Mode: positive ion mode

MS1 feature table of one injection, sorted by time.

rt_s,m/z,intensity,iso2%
1097,165.453,3.0e0,-
1098,153.003,5.1e0,-
1098,598.617,3.0e0,-
1098,248.869,1.3e1,-
1098,171.159,4.1e0,-
1099,254.875,7.1e0,-
1099,129.957,6.5e0,-
1099,434.767,3.0e0,-
1099,137.974,8.5e0,-
1099,365.805,5.1e0,-
1099,481.727,5.1e0,-
1100,115.976,2.5e1,-
1100,108.962,7.1e0,-
1101,408.807,3.2e1,-
1101,102.092,4.1e0,-
1101,139.024,4.1e0,-
1101,223.992,3.8e0,-
1101,117.935,1.9e1,-
1101,420.801,7.1e0,-
1101,124.959,4.1e0,-
1101,105.969,3.0e0,-
1102,112.962,1.8e1,-
1102,218.868,5.1e0,-
1102,259.888,1.9e1,-
1102,126.971,8.3e0,-
1102,296.870,3.0e0,-
1102,100.016,3.0e0,-
1103,100.507,7.1e0,-
1103,116.971,6.1e0,-
1103,103.959,4.2e0,-
1103,125.963,3.0e0,-
1104,172.001,1.3e1,-
1104,253.854,3.0e0,-
1104,100.514,1.0e1,-
1104,480.725,8.1e0,-
1104,187.972,6.1e0,-
1104,130.017,5.3e0,-
1105,236.944,1.1e1,-
1105,235.879,9.1e0,-
1106,135.948,1.1e1,-
1106,259.905,1.0e1,-
1106,155.000,1.8e1,-
1106,241.892,1.7e1,-
1106,135.951,1.3e1,-
1106,100.508,5.1e0,-
1107,145.942,3.7e1,-
1107,131.977,1.1e1,-
1107,103.955,5.1e0,-
1107,106.989,2.0e0,-
1109,131.936,6.1e0,-
1109,117.939,2.4e1,-
1109,193.931,1.3e1,-
1109,112.957,1.2e1,-
1110,241.889,1.2e1,-
1110,107.952,9.4e0,-
1110,114.971,2.4e1,-
1110,263.867,2.0e1,-
1110,149.956,9.1e0,-
1110,101.050,3.0e0,-
1111,125.966,7.1e0,-
1112,171.997,4.1e0,-
1113,241.889,1.2e1,-
1113,116.950,6.1e0,-
1113,138.979,5.1e0,-
1113,145.962,1.4e1,-
1114,129.040,3.0e0,-
1114,107.958,1.7e1,-
1114,305.885,7.1e0,-
1115,163.940,1.0e1,-
1115,139.967,3.3e1,-
1115,141.000,1.0e1,-
1115,111.032,7.1e0,-
1115,106.997,3.0e0,-
1116,143.961,3.0e1,-
1116,195.920,8.1e0,-
1116,141.894,4.5e0,-
1116,525.684,3.0e0,-
1116,135.951,2.1e1,-
1116,103.960,6.1e0,-
1116,191.945,5.1e0,-
1117,118.946,3.6e1,-
1117,146.944,1.8e1,-
1117,102.098,7.1e0,-
1117,453.771,9.1e0,-
1118,241.896,1.2e1,-
1118,246.868,1.8e1,-
1119,408.784,1.3e1,-
1119,163.943,1.2e1,-
1119,141.850,4.1e0,-
1120,126.971,4.1e0,-
1120,100.934,1.7e1,-
1120,156.974,8.1e0,-
1120,169.988,3.0e0,-
1121,537.747,2.0e0,-
1121,112.961,8.9e0,-
1122,158.009,9.1e0,-
1122,115.971,8.1e0,-
1122,103.963,3.3e0,-
1122,258.896,3.1e1,-
1123,140.993,8.1e0,-
